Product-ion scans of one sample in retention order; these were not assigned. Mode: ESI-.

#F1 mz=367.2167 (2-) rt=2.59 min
tall: [96.959,367.217]
medium: [216.558,347.014]
short: [60.682,79.956,216.584,301.702,306.997,327.002]

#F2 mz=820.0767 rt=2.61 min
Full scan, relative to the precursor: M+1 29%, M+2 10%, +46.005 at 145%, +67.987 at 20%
tall: [215.105,820.082]
medium: [60.911]
short: [100.039,107.877,236.862,470.658]

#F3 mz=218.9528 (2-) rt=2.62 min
tall: [129.867,160.842,170.987,174.990,178.992,198.981,198.999,201.835]
medium: [201.880,202.886]

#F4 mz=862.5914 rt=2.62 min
tall: [60.914,60.918,102.852,180.881,213.015,702.111]

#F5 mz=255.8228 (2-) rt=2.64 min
tall: [219.845]

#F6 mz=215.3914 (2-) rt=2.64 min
tall: [125.872]
medium: [157.863]
short: [126.880,194.987]

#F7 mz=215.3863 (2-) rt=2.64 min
tall: [125.872]
medium: [157.863]
short: [126.880,166.993,194.987]

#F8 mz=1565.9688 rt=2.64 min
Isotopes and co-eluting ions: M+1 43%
tall: [157.631,301.649,627.645,710.789,739.417,1349.980]
medium: [257.934]

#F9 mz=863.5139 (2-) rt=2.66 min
tall: [219.116,219.142,367.013,387.023,435.018,580.047,650.054,909.022]
medium: [424.691,629.034]

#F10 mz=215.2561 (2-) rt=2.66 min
tall: [125.872]
medium: [157.863]
short: [126.880,166.992,170.871,182.859,194.988]

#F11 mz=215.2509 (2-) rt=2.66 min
tall: [125.872]
medium: [157.863]
short: [126.880,194.988]

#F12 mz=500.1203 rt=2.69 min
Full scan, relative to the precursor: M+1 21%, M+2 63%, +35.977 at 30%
tall: [125.872,427.091]
medium: [126.880,141.868,157.863]
short: [155.883,168.891,303.233]

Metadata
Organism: Danio rerio
Acquired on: Thermo Q Exactive HF-X Orbitrap
Genotype: tango2 mutant
Method: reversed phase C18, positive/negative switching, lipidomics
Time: 4 weeks
Material: muscle
Sample: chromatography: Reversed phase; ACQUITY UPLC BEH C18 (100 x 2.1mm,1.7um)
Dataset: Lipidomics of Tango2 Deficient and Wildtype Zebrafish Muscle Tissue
